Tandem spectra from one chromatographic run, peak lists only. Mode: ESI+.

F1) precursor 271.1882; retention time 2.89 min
97.0509 | 3
139.0726 | 100
151.0726 | 20
153.0882 | 16
185.1140 | 1
271.1875 | 41

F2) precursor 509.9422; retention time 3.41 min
86.9560 | 2
169.8646 | 2
256.1333 | 3
295.9593 | 3
327.9826 | 43
328.0221 | 3
339.9829 | 100
353.9991 | 23
366.0344 | 22
368.0148 | 5
382.0303 | 34
383.0372 | 24
509.9418 | 82

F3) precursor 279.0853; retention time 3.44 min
80.9480 | 25
279.0855 | 100

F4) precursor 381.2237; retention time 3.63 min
86.0969 | 2
200.2319 | 3
277.1384 | 23
305.1695 | 47
381.2231 | 100

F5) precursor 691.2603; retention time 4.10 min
192.1402 | 4
513.1778 | 18
514.1805 | 6
523.1622 | 6
555.1913 | 6
660.2418 | 15
673.2545 | 8
691.2610 | 100

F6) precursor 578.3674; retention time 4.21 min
173.9956 | 4
316.2896 | 4
334.9152 | 4
438.8712 | 5
457.2921 | 52
460.3759 | 4
473.2887 | 22
475.3029 | 100
491.2978 | 39
501.2827 | 23
519.2921 | 10
535.1581 | 6
550.1857 | 7
578.3676 | 28

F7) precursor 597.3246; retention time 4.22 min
417.2613 | 10
579.3137 | 100
597.3239 | 92

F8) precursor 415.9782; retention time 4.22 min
168.0444 | 7
204.0844 | 3
205.0889 | 3
233.0832 | 25
260.0714 | 9
261.0787 | 30
288.0660 | 15
289.0739 | 6
304.0623 | 4
397.9661 | 4
415.9780 | 100

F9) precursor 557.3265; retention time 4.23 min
85.0285 | 13
97.0284 | 5
109.0652 | 2
123.0805 | 5
127.0389 | 4
179.1431 | 32
205.1587 | 5
247.1700 | 2
275.2375 | 5
303.2320 | 47
304.2347 | 4
395.2792 | 100
539.3773 | 38
557.3306 | 3

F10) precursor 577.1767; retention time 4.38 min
178.0464 | 2
192.8557 | 2
264.0754 | 2
490.1686 | 9
506.1599 | 2
509.2708 | 34
517.1528 | 6
518.1617 | 11
533.1502 | 5
534.1569 | 100
545.1483 | 7
546.1561 | 15
549.1813 | 53
577.1748 | 53

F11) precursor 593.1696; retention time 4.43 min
244.0759 | 13
272.0711 | 20
411.1120 | 15
412.1216 | 10
429.1230 | 100
439.1071 | 41
443.1370 | 16
471.1340 | 10
490.1663 | 11
506.1613 | 13
517.1533 | 8
533.1503 | 25
534.1584 | 9
561.1418 | 18

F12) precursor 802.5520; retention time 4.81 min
86.0965 | 100
128.1066 | 2
146.1175 | 5
156.1021 | 2
227.1389 | 2
247.1649 | 11
266.2481 | 8
284.2582 | 14
294.2426 | 16
312.2532 | 55
346.1965 | 2
520.3746 | 1
538.3826 | 4
639.4333 | 3

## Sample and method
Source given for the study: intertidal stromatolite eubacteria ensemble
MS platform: Q Exactive
Preparation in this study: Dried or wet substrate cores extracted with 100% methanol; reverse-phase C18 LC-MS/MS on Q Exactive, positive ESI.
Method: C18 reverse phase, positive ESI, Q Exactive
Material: stromatolite substrate core
Core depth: top
Extract: methanol (100%)
Project: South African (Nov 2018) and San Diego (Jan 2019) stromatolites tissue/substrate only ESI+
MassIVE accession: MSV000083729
